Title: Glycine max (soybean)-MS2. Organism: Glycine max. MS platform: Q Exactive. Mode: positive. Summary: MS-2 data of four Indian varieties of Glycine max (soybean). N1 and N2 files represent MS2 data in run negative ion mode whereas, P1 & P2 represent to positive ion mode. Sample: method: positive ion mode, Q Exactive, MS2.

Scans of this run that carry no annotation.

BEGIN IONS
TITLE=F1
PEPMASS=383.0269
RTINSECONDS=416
338.2075 100
147.0441 77
381.1113 57
102.0919 48
70.0658 41
293.1851 37
120.0813 33
381.1607 29
213.1229 29
177.0548 29
END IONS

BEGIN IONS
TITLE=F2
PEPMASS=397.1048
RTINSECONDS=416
131.0493 100
147.0441 86
208.0967 40
85.0289 40
70.0659 38
239.0225 36
127.0393 33
90.0919 32
163.0756 30
140.0708 29
END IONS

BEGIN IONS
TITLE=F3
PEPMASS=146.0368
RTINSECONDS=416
119.0493 100
91.0547 23
122.0194 13
END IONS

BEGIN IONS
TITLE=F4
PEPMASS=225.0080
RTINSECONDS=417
167.0704 100
85.0653 90
191.1067 57
149.0962 52
131.0858 41
209.1171 39
163.1117 30
167.1067 29
149.0232 28
181.0492 25
END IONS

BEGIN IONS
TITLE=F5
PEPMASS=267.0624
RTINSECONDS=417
91.0579 100
93.0371 78
77.0423 52
105.0735 43
75.0267 36
73.0474 32
136.0618 31
59.0318 17
119.0890 17
79.0216 15
END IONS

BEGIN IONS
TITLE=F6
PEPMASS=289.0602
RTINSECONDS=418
203.0814 100
267.0020 73
157.0760 64
158.0600 48
248.9916 36
127.0391 32
158.9964 29
175.0865 25
153.0182 24
246.1702 21
END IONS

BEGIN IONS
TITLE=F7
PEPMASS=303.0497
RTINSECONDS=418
303.0504 100
127.0391 83
172.0397 43
201.0074 41
173.0123 41
86.0970 33
69.0342 32
85.0290 27
98.9757 27
97.0287 26
END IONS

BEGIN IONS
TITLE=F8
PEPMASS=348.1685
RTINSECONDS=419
203.0526 100
187.0365 57
147.0440 38
185.0419 20
169.0262 13
283.0850 10
265.0751 10
86.0971 8
269.0670 7
269.0962 7
END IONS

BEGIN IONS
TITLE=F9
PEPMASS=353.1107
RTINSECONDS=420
147.0440 100
181.0493 48
86.0969 39
142.9385 36
271.0915 31
70.0658 29
84.0813 20
120.0809 19
177.0549 18
193.0494 14
END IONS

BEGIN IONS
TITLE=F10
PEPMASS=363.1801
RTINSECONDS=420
283.0851 100
265.0744 84
203.0525 20
284.0884 12
223.0639 12
266.0777 10
247.0638 10
288.0906 9
185.0421 7
306.1006 7
END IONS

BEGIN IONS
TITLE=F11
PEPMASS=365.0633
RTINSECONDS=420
281.1494 100
283.0850 47
203.0527 44
265.0745 39
120.0810 32
350.1343 29
166.0863 23
185.0421 21
156.0654 19
284.0879 13
END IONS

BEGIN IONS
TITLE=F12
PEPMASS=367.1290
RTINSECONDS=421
281.1494 100
350.1342 30
120.0810 24
156.0654 21
166.0862 18
177.0547 18
282.1527 14
147.0916 12
324.1552 10
203.0525 8
END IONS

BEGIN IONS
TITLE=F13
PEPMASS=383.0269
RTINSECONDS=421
147.0441 100
177.0546 83
338.2066 77
381.1519 55
70.0658 52
102.0917 51
309.1309 48
293.1864 42
381.1096 31
85.0289 31
END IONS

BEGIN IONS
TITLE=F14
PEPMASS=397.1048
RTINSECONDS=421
147.0439 100
177.0547 58
132.0443 53
395.2152 47
85.0289 38
70.0657 31
127.0391 27
239.0224 26
131.0491 25
145.0289 22
END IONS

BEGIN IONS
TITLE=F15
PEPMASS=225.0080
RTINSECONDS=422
85.0653 100
149.0961 58
191.1066 58
209.1171 46
131.0856 42
167.1066 33
163.1117 25
145.1011 24
167.0703 18
71.0498 17
END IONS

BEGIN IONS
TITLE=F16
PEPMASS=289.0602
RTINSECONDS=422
203.0815 100
157.0760 63
267.0020 58
158.0600 52
248.9916 32
153.0182 30
175.0866 29
158.9964 27
127.0391 25
130.0651 21
END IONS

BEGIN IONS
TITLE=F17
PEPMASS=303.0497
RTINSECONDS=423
303.0498 100
173.0122 27
127.0392 27
243.1701 18
86.0970 18
98.9759 18
172.0397 17
116.9862 15
185.0918 15
70.0656 13
END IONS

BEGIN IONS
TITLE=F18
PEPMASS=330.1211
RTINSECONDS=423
98.9846 100
127.0391 10
END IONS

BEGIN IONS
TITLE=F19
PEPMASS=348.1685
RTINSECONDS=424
203.0526 100
187.0367 48
147.0441 32
185.0421 22
169.0260 12
283.0837 8
86.0970 7
70.0658 7
265.0748 6
267.1078 6
END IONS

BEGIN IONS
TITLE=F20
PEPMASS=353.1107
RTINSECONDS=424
147.0441 100
149.0210 53
86.0969 41
181.0495 37
142.9387 31
70.0658 28
271.0916 24
227.0529 21
120.0810 19
177.0546 19
END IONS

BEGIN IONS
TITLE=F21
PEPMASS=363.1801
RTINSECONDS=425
283.0850 100
265.0746 90
203.0526 46
185.0419 20
284.0887 14
223.0639 14
266.0778 13
132.0446 12
70.0658 10
247.0637 9
END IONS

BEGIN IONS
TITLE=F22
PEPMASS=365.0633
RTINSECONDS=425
203.0524 100
281.1493 76
283.0854 45
185.0420 40
265.0742 39
120.0810 33
166.0862 32
350.1344 23
284.0877 16
177.0550 14
END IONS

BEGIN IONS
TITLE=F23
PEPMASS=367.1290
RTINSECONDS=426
281.1493 100
177.0547 37
350.1344 34
120.0810 31
203.0524 22
166.0863 20
156.0655 19
282.1528 17
324.1555 11
70.0657 11
END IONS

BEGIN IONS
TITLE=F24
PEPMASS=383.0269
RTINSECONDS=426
177.0546 100
145.0285 28
147.0439 27
271.1688 21
309.1300 21
70.0658 17
381.1526 16
102.0917 15
381.1089 14
299.1646 14
END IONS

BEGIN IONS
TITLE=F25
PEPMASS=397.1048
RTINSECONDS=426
147.0439 100
395.2174 80
177.0546 62
85.0289 47
132.0445 46
70.0657 34
145.0282 33
116.0708 33
127.0391 31
131.0492 31
END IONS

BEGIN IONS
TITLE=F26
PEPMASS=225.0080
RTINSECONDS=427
85.0652 100
191.1064 71
149.0960 63
209.1170 55
131.0855 50
167.1065 40
163.1116 29
145.1010 25
165.0908 14
121.1012 14
END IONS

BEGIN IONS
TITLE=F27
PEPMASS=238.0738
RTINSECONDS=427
105.0339 100
169.0859 22
177.0548 21
106.0654 21
83.0497 15
197.0805 14
81.0705 13
107.0495 13
127.0392 13
213.9229 13
END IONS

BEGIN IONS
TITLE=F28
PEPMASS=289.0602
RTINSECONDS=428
203.0816 100
243.0645 95
267.0021 84
157.0760 84
158.0601 76
215.0702 74
149.0233 56
175.0865 46
158.9965 42
248.9918 42
END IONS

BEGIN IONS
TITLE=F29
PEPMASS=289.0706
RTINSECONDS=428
203.0814 100
243.0644 93
157.0760 83
267.0021 81
158.0600 81
215.0703 76
149.0234 59
287.0546 52
175.0867 49
271.0589 44
END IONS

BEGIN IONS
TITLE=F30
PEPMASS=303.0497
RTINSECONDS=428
303.0498 100
172.0424 25
173.0123 18
243.1703 17
215.0851 12
214.0674 10
191.0230 8
184.0562 7
98.9756 7
86.0969 7
END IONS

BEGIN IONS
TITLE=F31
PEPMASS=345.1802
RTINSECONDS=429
204.0656 100
140.0706 33
283.0846 19
265.0743 18
122.0603 18
172.0393 16
151.0391 13
205.0693 12
206.0816 11
147.0441 10
END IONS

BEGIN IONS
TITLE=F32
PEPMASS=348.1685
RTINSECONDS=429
203.0527 100
187.0370 59
284.0908 57
205.0690 54
287.1026 52
188.0701 48
202.0896 46
122.0270 45
147.0443 43
301.1172 36
END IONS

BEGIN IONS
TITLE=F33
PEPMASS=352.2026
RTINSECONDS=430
170.0811 100
142.0863 41
120.0809 40
84.0449 34
278.1018 33
232.0966 32
166.0861 21
191.1429 18
188.0915 17
147.0440 14
END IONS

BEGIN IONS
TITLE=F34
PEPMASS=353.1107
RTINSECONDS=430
170.0811 100
142.0863 39
120.0810 36
84.0449 36
278.1021 30
232.0967 28
166.0863 19
188.0918 14
191.1428 14
147.0440 14
END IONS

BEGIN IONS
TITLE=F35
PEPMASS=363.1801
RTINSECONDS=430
283.0854 100
203.0526 92
265.0748 78
70.0658 41
185.0420 40
188.0706 31
196.0601 29
86.0970 21
81.0340 20
85.0287 20
END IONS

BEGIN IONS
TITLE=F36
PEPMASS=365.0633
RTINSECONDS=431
120.0809 100
203.0526 86
281.1494 66
166.0861 54
185.0419 42
223.0641 32
196.0603 32
90.0555 31
186.0912 30
350.1354 25
END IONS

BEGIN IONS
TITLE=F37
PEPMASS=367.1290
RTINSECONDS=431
281.1494 100
120.0810 62
177.0546 35
223.0641 33
350.1336 31
166.0862 29
90.0555 21
186.0913 20
203.0523 18
282.1523 16
END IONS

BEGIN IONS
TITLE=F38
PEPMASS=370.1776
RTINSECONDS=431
89.0602 100
191.1429 90
209.1534 72
105.0338 46
95.0495 35
153.0909 32
133.0860 31
177.0545 25
367.1062 23
85.0289 19
END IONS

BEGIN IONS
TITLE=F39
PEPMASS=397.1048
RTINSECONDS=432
85.0289 100
147.0439 87
395.2191 49
71.0497 48
303.0499 46
177.0548 44
70.0657 43
367.1067 43
86.0970 41
97.0287 33
END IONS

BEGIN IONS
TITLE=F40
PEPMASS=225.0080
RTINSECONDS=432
85.0652 100
191.1063 70
149.0958 63
209.1168 56
131.0854 48
167.1064 41
163.1114 28
145.1010 24
71.0497 13
165.0907 13
END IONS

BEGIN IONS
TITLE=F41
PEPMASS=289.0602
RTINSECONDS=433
203.0815 100
267.0020 93
157.0759 81
158.0600 68
243.0636 62
248.9914 60
287.0547 56
149.0233 53
215.0704 49
127.0392 48
END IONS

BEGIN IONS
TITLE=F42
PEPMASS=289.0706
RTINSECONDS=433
203.0815 100
267.0022 91
157.0760 76
158.0601 61
243.0639 59
127.0391 56
149.0234 51
215.0699 49
287.0547 48
248.9917 48
END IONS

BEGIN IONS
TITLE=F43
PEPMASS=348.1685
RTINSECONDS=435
203.0525 100
202.0896 81
106.0656 77
187.0368 75
122.0271 70
81.0705 50
84.0449 45
205.0694 38
70.0659 37
203.0735 36
END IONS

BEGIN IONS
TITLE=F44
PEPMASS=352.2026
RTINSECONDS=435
170.0811 100
120.0810 56
142.0862 40
232.0967 36
278.1021 34
84.0449 32
140.0706 32
147.0440 31
166.0862 31
177.0546 28
END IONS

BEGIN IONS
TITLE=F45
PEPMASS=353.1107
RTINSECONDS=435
170.0812 100
120.0810 51
142.0862 40
147.0440 39
84.0450 36
278.1018 34
232.0968 32
201.0546 29
177.0547 28
166.0864 21
END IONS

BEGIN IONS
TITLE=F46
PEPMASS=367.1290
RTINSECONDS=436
281.1494 100
207.0651 82
120.0810 66
177.0545 59
203.0526 54
175.0388 41
166.0860 30
365.2502 28
185.0416 24
350.1340 23
END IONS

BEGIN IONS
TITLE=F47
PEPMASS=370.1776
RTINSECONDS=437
89.0602 100
191.1430 60
209.1535 49
207.0649 40
133.0860 37
175.0388 28
153.0909 27
95.0496 26
177.0545 25
147.0442 19
END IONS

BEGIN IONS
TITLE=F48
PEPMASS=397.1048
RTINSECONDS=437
303.0494 100
85.0290 92
147.0441 62
71.0498 53
378.2367 38
86.0970 26
395.2198 23
177.0547 21
70.0659 20
184.0733 20
END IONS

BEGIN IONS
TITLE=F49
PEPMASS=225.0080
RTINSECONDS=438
85.0653 100
149.0960 67
191.1065 67
209.1171 56
131.0855 49
167.1065 41
163.1116 30
145.1011 24
95.0859 20
121.1013 17
END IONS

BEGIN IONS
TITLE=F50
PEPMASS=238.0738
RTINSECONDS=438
105.0339 100
91.0547 43
83.0497 32
81.0705 23
93.0704 19
191.0703 18
213.9225 18
107.0858 16
95.0860 16
121.1017 15
END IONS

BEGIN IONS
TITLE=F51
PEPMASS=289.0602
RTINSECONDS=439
243.0650 100
215.0702 67
149.0233 58
271.0597 41
244.0683 16
216.0736 10
107.0495 9
153.0181 9
272.0632 8
150.0267 5
END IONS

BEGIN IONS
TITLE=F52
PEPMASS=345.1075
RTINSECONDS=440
204.0655 100
151.0389 36
140.0706 35
122.0601 20
206.0810 16
172.0392 14
205.0697 14
283.0839 14
137.0598 14
327.0165 12
END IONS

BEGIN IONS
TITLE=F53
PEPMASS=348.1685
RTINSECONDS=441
202.0895 100
122.0273 77
81.0703 69
203.0527 64
84.0449 56
86.0969 53
87.0268 52
70.0657 49
203.0735 48
72.0815 38
END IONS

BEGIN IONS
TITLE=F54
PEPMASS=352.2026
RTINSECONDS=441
170.0812 100
120.0810 69
191.1432 49
147.0441 44
84.0449 42
140.0705 38
177.0544 36
232.0967 35
120.0117 35
85.0290 35
END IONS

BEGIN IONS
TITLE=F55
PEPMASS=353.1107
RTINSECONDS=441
201.0547 100
170.0810 94
120.0810 50
147.0439 50
177.0546 45
84.0450 39
137.0598 36
142.0863 36
191.1429 35
220.0947 33
END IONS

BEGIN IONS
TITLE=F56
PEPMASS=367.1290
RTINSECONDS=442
189.1273 100
327.0171 99
177.0546 93
203.0525 84
85.0289 82
345.0276 70
207.0653 64
120.0811 62
207.1382 58
281.1492 58
END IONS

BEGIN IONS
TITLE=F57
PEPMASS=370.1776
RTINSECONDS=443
189.1272 100
191.1431 81
89.0602 73
85.0289 72
209.1535 63
207.1376 60
177.0546 52
207.0652 47
149.0961 38
123.1172 36
END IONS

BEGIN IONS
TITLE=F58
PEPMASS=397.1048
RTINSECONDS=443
85.0290 100
147.0440 100
303.0497 57
71.0497 36
86.0970 36
177.0551 35
70.0657 31
206.0448 31
178.0497 28
127.0388 27
END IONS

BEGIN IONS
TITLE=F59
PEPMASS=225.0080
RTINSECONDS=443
85.0653 100
149.0960 72
191.1065 63
95.0859 61
209.1171 51
131.0855 47
167.1066 35
123.0806 32
163.1116 28
123.1169 26
END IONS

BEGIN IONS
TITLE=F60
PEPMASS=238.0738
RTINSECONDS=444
147.0440 100
105.0338 37
194.1174 23
91.0547 17
154.0499 15
83.0497 15
81.0704 11
191.0695 10
95.0858 10
236.1721 9
END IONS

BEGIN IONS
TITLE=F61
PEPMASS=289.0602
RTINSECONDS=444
243.0650 100
215.0701 67
149.0233 59
271.0598 38
244.0682 16
153.0182 15
107.0494 13
216.0735 10
272.0637 6
150.0266 5
END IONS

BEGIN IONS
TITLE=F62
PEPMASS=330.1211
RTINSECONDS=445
98.9846 100
86.0969 5
END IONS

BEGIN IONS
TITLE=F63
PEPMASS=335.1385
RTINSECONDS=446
188.0705 100
189.0739 14
146.0600 14
84.0449 9
159.0916 9
225.1020 7
130.0499 7
205.0971 5
END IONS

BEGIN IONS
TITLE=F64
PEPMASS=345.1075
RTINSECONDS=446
204.0654 100
343.1299 88
140.0706 36
151.0390 27
86.0969 18
122.0602 18
187.1080 17
137.0598 15
327.0169 15
206.0815 14
END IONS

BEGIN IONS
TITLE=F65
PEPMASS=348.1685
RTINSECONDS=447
175.0866 100
221.0922 51
84.0449 37
158.0601 32
86.0969 27
202.0899 25
130.0501 24
146.0597 24
122.0270 22
81.0704 21
END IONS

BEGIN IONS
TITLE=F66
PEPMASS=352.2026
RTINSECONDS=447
147.0440 100
175.0865 66
170.0812 62
177.0545 58
84.0449 39
220.0946 39
85.0289 35
120.0810 35
221.0936 27
191.0391 25
END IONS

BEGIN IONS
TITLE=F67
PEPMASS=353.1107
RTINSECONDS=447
201.0545 100
147.0439 46
137.0596 31
305.0804 24
170.0811 24
177.0544 23
277.0858 20
175.0390 17
120.0808 16
84.0448 13
END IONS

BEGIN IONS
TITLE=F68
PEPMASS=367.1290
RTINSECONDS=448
189.1273 100
203.0525 76
177.0544 54
147.0438 40
85.0288 37
327.0172 34
120.0811 33
185.0418 32
207.1381 31
207.0648 29
END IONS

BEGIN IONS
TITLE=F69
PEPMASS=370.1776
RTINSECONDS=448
189.1272 100
191.1431 53
177.0544 43
147.0439 43
85.0289 38
207.1375 32
89.0602 31
149.0960 30
151.1112 25
209.1532 24
END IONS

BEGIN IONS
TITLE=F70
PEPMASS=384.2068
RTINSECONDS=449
245.0655 100
353.1104 35
322.2486 28
340.2587 21
213.0395 20
177.0545 15
201.0544 13
70.0658 10
309.1214 9
325.1252 8
END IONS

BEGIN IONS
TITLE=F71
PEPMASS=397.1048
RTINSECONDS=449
147.0440 100
85.0289 91
71.0498 62
303.0500 44
287.0559 31
237.1096 29
70.0657 24
361.0219 23
377.0174 22
97.0289 20
END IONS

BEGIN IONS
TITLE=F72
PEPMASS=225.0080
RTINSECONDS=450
85.0653 100
149.0960 74
95.0859 71
191.1065 63
209.1171 48
131.0855 47
123.0805 44
167.1066 36
137.0961 33
107.0858 33
END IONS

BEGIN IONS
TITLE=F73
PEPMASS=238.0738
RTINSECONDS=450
147.0440 100
194.1175 24
105.0338 17
56.9655 13
213.9224 10
91.0546 8
179.0697 8
83.0496 6
233.0333 6
154.0498 6
END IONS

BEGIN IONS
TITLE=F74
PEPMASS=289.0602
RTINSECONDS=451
243.0650 100
215.0702 75
149.0233 60
271.0597 40
287.0547 27
244.0684 16
153.0182 14
107.0494 12
216.0735 9
127.0390 8
END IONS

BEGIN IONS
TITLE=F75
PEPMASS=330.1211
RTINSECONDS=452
98.9846 100
190.0498 12
136.0758 7
86.0969 5
END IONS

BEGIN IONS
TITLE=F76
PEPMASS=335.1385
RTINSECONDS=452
188.0704 100
189.0738 15
146.0599 14
159.0915 9
84.0449 9
225.1020 7
130.0499 6
205.0972 4
END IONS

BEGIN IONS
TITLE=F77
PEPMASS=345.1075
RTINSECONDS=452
204.0654 100
140.0705 30
122.0602 16
172.0391 14
205.0688 12
206.0815 9
137.0597 5
END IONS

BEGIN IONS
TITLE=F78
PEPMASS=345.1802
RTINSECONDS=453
204.0654 100
140.0705 29
122.0602 16
172.0392 13
205.0689 12
206.0815 9
137.0597 5
END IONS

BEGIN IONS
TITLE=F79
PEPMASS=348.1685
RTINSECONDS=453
205.0686 100
137.0597 93
204.0655 86
203.0525 83
149.0598 59
147.0440 57
175.0867 53
299.0909 43
150.0674 35
177.0540 34
END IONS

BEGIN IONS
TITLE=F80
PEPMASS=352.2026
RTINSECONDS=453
303.0497 100
147.0439 72
175.0868 47
177.0543 43
120.0809 35
86.0969 30
189.0522 30
84.0450 29
219.0184 26
237.0289 25
END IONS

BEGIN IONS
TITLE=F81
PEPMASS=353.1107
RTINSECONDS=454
201.0546 100
137.0596 29
305.0807 28
147.0441 21
303.0494 18
277.0858 16
175.0387 15
290.0574 10
177.0548 10
307.0953 8
END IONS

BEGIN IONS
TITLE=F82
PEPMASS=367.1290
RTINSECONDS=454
203.0525 100
189.1271 96
207.1382 58
177.0545 51
85.0288 49
341.0661 48
185.0422 47
365.1064 40
151.1118 37
207.0647 35
END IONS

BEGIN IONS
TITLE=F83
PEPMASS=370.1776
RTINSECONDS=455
189.1273 100
207.1377 69
85.0289 62
191.1430 52
147.0441 45
177.0549 44
149.0962 41
341.0654 36
163.1119 35
158.0183 33
END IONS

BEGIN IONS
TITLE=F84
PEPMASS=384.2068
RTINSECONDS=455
245.0657 100
353.1103 51
201.0545 33
213.0393 26
322.2482 25
340.2597 19
177.0548 14
309.1215 11
273.0941 10
246.0688 8
END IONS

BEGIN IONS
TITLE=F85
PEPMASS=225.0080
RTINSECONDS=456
95.0860 100
85.0653 88
175.0389 85
149.0961 78
207.0652 67
123.0806 60
191.1065 59
123.1170 53
131.0855 51
85.0289 44
END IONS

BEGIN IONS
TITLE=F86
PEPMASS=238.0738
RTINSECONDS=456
147.0440 100
194.1176 54
83.0497 34
207.1859 20
219.0650 17
191.0701 16
193.0496 13
91.0545 12
177.0546 11
95.0497 10
END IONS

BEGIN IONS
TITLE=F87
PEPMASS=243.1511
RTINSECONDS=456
215.0701 100
149.0233 84
86.0969 33
216.0736 14
84.0449 11
132.1021 8
98.9758 7
150.0266 7
147.0441 7
197.1282 6
END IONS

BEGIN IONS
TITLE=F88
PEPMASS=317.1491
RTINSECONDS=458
302.0417 100
285.0388 34
153.0181 17
303.0449 17
274.0463 10
257.0444 9
139.0389 8
137.0596 8
273.1262 8
245.0798 7
END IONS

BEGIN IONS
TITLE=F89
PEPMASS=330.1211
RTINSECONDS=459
98.9846 100
86.0969 4
190.0500 4
END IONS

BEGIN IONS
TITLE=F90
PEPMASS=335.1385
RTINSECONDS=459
188.0705 100
189.0739 15
146.0599 15
84.0449 10
159.0916 9
225.1020 8
130.0499 7
205.0971 5
END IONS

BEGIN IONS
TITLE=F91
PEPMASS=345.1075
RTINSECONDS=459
204.0655 100
140.0706 31
122.0602 17
172.0392 13
205.0691 13
206.0816 10
137.0598 8
343.1319 5
END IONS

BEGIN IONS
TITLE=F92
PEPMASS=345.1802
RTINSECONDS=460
204.0655 100
140.0706 30
122.0602 16
172.0392 14
205.0690 12
206.0813 12
137.0597 9
146.0598 4
END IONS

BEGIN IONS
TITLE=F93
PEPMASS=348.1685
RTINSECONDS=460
137.0596 100
205.0687 99
203.0525 87
149.0596 86
204.0655 69
175.0867 69
84.0449 68
177.0545 63
147.0441 61
164.0706 60
END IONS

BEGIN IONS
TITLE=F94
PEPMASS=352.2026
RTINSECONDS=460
177.0546 100
147.0441 17
145.0285 13
303.0496 11
178.0584 8
325.0717 6
120.0808 5
85.0288 5
213.1477 5
175.0873 4
END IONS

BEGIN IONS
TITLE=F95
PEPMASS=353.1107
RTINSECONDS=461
177.0546 100
201.0546 95
137.0597 28
305.0806 23
147.0440 20
175.0391 18
145.0284 14
277.0858 14
181.0493 12
290.0572 12
END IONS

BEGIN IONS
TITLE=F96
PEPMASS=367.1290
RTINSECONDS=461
177.0547 100
203.0523 70
147.0441 51
120.0809 47
185.0422 41
184.0972 39
189.1273 38
123.1172 36
142.0500 30
145.0282 30
END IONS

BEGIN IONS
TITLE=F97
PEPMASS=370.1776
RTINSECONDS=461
177.0545 100
158.0186 52
189.1270 39
145.0284 34
207.0651 30
191.1431 27
111.0058 27
85.0287 27
147.0438 26
227.0160 24
END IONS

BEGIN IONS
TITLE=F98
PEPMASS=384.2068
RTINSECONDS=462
245.0656 100
353.1102 69
213.0392 28
201.0545 18
309.1205 12
354.1133 10
141.1272 9
246.0689 8
70.0658 6
123.1169 5
END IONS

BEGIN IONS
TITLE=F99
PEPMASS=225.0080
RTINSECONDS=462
175.0389 100
207.0650 84
147.0440 34
119.0493 28
192.0415 20
176.0422 12
85.0653 11
208.0683 10
149.0960 9
95.0859 9
END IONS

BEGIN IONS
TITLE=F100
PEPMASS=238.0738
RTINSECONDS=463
93.0703 100
123.1169 81
151.1116 68
81.0704 49
219.1741 46
95.0859 46
147.0440 43
133.1012 42
71.0497 28
107.0858 26
END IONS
